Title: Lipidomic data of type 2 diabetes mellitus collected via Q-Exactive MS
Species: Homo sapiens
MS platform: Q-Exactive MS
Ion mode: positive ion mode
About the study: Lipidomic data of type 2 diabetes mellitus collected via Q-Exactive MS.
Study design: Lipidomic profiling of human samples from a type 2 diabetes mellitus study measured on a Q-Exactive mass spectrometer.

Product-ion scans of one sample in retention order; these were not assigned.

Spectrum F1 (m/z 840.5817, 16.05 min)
195.036 100
184.073 92
116.968 81
646.553 22
86.097 16
125.000 9
185.077 5
348.266 5
74.061 4
647.557 3
60.082 3
316.240 3

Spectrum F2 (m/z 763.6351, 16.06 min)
59.061 100
60.082 73
406.271 20
184.073 9
374.246 5
100.040 4
686.547 3

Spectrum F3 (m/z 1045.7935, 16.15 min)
308.294 100
623.503 30
184.073 26
309.298 8
280.263 7
282.279 6
306.279 5
86.097 5
850.666 5
624.506 4
851.671 4
95.086 4
91.055 4
81.070 3

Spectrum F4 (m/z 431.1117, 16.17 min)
195.036 100
116.968 88
237.083 69
134.979 8

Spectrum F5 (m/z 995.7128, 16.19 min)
184.073 100
801.683 17
86.097 15
125.000 10
282.279 4
802.686 3

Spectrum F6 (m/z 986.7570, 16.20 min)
306.279 100
282.279 15
308.294 10
307.282 7
583.508 6
81.070 4
98.060 4
95.086 4

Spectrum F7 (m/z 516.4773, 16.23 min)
338.378 100
516.477 52
339.380 10
366.409 10
57.071 8
71.086 7
58.066 6
269.247 6
85.102 5

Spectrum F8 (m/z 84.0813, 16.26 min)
55.055 100
84.081 41
53.003 39
54.016 4

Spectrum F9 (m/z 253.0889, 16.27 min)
59.061 100
116.968 52
108.927 52
195.036 44
168.984 42
132.963 13
126.937 9
92.022 5
211.031 5
150.956 5
193.003 4
150.974 4

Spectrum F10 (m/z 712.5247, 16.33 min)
676.548 100
712.524 77
356.279 36
118.048 35
86.023 31
338.268 24
263.236 24
342.263 22
654.566 20
95.084 18
100.038 18
677.550 16
81.069 16
636.555 15
324.253 13
378.261 12
102.054 11
69.069 10
83.085 10
74.059 9
130.048 9
76.038 9

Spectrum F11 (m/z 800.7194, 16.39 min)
564.644 100
184.073 47
565.647 19
195.036 16
116.968 14
237.083 13
86.097 7
125.000 4

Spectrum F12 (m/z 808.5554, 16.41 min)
195.036 100
116.968 69
614.527 30
316.239 9
184.073 9
334.250 8
615.530 4

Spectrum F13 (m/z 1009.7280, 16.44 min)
184.073 100
815.699 17
86.097 16
125.000 9
816.702 3

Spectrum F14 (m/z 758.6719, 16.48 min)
564.644 100
184.073 41
565.647 17
86.097 6
125.000 4

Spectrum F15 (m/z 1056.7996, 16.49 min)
308.294 100
651.534 21
306.279 10
309.298 7
310.310 7
91.055 4
95.086 4
652.537 4
81.070 3

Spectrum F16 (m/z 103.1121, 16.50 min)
61.029 100
74.097 33
92.021 25
60.045 25
53.003 23
58.066 18
60.053 14
59.050 14
60.082 5

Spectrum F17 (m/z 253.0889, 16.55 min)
59.061 100
195.036 53
116.968 51
108.927 50
168.984 33
132.963 13
126.937 8
92.021 5
211.031 5
193.003 5
90.916 3
150.956 3

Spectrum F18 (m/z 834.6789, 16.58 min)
834.679 100
184.073 39
86.097 8
186.079 4
125.000 4
185.077 4
60.082 2
186.059 2
81.070 2
92.024 2
95.086 1

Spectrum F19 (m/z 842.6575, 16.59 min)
195.036 100
116.968 68
184.073 51
86.097 8
125.000 5

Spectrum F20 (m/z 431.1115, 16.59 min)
195.036 100
116.968 92
237.083 80
134.979 9
152.989 4

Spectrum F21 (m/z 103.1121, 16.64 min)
61.029 100
53.003 26
60.045 21
74.097 20
58.066 14
60.053 12
59.050 10
60.082 9

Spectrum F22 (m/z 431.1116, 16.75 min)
195.036 100
116.968 93
237.083 80
134.979 8
152.989 4

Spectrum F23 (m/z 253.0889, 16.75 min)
59.061 100
108.927 53
116.968 52
195.036 47
168.984 41
132.963 15
126.937 8
211.031 5
193.003 4

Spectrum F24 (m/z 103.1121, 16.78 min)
61.029 100
74.097 25
53.003 22
60.045 20
58.066 17
92.020 17
60.053 16
60.082 13
59.050 10
72.081 4
57.071 4

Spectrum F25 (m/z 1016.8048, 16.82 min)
310.310 100
282.279 89
308.294 61
311.313 8
306.279 8
637.554 7
283.282 7
609.524 6
81.070 5
309.297 5
95.086 4
79.055 4
93.070 3
71.086 3

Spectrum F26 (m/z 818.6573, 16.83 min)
184.073 100
195.036 76
116.968 48
86.097 17
185.077 13
125.000 10
186.078 6
60.082 4

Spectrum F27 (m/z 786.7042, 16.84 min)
184.073 100
592.675 78
86.097 16
593.678 14
125.000 10
310.310 4

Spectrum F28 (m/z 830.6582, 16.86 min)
195.036 100
116.968 68
184.073 62
593.678 16
86.097 9
125.000 6
594.682 5
592.674 3

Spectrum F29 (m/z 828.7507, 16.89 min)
592.675 100
195.036 18
116.968 16
593.678 15
237.083 13
184.073 6

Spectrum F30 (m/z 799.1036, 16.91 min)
217.018 100
411.046 29
184.073 13

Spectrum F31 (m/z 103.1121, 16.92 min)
61.029 100
74.097 34
53.003 32
60.045 23
58.066 11
60.082 10
60.053 10
59.050 8
72.081 4

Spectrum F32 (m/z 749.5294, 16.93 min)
308.294 100
309.298 31
310.310 20
92.021 7
282.278 5
311.314 4
95.086 4
81.070 4

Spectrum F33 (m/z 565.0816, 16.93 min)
195.036 100
371.054 67
116.968 59
329.007 10
268.949 7
310.996 5
118.984 4
353.042 3
372.057 3

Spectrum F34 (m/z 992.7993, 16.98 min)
308.294 100
282.279 65
310.310 36
306.279 19
613.555 7
587.539 7
309.297 6
283.283 5
95.086 5
81.070 4
184.073 4
585.526 4
71.086 3
85.102 3

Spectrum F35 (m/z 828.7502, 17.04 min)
592.675 100
195.036 23
116.968 17
593.678 16
237.083 14
184.073 5

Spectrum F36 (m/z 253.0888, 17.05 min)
59.061 100
108.927 56
116.968 55
195.036 49
168.984 41
132.963 15
126.937 10
211.031 5
150.955 4
193.003 3
150.973 3

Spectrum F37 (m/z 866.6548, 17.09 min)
672.626 100
217.018 62
673.629 20
195.036 6
116.968 4

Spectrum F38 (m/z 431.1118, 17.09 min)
116.968 100
195.036 97
237.083 72
134.978 7
152.989 3

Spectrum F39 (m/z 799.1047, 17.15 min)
217.018 100
411.046 26
184.073 11

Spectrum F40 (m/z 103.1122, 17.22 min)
61.029 100
74.097 28
53.003 26
60.045 21
58.066 15
59.050 14
60.053 11
60.082 10
67.990 3
72.082 3

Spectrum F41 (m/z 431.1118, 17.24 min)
195.036 100
116.968 94
237.083 77
134.978 8
152.989 3

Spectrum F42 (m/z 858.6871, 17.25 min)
195.036 100
116.968 64
184.073 37
86.097 6
196.039 4

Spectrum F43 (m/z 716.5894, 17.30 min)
195.036 100
116.968 66
282.279 13
337.274 5

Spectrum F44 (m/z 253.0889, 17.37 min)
59.061 100
108.927 55
116.968 50
195.036 46
168.984 41
132.963 13
126.937 9
211.031 5
92.022 4
150.955 4
193.003 4
150.974 3

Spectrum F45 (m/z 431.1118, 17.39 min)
195.036 100
116.968 89
237.083 79
134.978 8
152.989 3

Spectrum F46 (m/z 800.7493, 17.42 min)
264.268 100
217.018 32
184.073 20
782.738 16
502.499 16
82.066 11
218.021 11
265.271 7
236.237 6
411.047 6
262.253 6
324.326 5
412.050 5
280.263 5
81.070 4
67.055 4
95.086 4
86.097 3
93.070 3

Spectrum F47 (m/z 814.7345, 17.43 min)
620.706 100
184.073 20
621.709 18
68.968 5
312.362 3

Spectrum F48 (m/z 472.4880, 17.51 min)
472.487 100
195.036 27
116.968 24
237.083 21
164.143 15
220.205 14
219.198 13
413.263 3
205.183 3
57.071 2
218.189 2
177.151 2
71.086 2
199.256 1
202.994 1
217.857 1
59.061 1

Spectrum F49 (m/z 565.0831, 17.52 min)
195.036 100
371.054 61
116.968 54
329.007 9
268.949 6
310.997 6
184.856 4
118.984 4
372.057 3
134.978 3

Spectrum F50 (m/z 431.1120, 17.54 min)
195.036 100
116.968 94
237.083 79
134.978 7
152.989 3

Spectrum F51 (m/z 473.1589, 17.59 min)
195.036 100
116.968 94
237.083 83
134.979 6
92.020 6
59.061 5

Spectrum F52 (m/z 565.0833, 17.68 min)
195.036 100
116.968 61
371.054 56
329.007 8
268.949 6
310.996 5
118.984 4
159.015 4

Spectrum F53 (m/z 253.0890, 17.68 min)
59.061 100
108.927 54
116.968 46
195.036 43
168.984 43
132.963 14
126.937 10
211.030 5
193.003 3

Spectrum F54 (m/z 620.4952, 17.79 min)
195.036 100
116.968 63
426.466 6
71.086 4
57.071 4

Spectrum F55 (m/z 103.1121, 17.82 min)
61.029 100
53.003 36
74.097 34
92.022 31
60.045 20
58.066 17
60.053 10
59.050 9
84.082 4
55.019 4
60.082 4

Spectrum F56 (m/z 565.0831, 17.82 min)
195.036 100
371.054 62
116.968 59
329.007 10
268.949 8
310.996 7
118.984 4
372.057 3

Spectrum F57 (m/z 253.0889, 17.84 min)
59.061 100
108.927 57
116.968 51
195.036 42
168.984 38
132.963 14
126.937 10
211.031 5
92.020 4
150.956 4

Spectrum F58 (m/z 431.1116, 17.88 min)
195.036 100
116.968 93
237.083 72
134.978 6

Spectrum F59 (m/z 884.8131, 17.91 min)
648.737 100
649.741 18
195.036 17
116.968 15
237.083 14
72.083 5
340.393 4

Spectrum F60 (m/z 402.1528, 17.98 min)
374.147 100
402.156 18
70.053 18
241.093 18
216.062 11
83.061 11
173.021 11
200.068 11
375.148 10
212.068 8
267.073 4
105.070 4
69.046 4
108.081 4
188.067 4
229.095 4
198.053 4
257.090 4
84.069 3

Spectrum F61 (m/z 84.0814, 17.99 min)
55.055 100
84.081 35
53.003 26
67.912 4

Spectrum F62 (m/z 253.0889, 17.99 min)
59.061 100
195.036 46
116.968 46
108.927 35
168.984 26
132.963 9
126.937 5
211.031 3

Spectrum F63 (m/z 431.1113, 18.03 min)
195.036 100
116.968 87
237.083 80
134.978 6
238.087 4
152.989 3
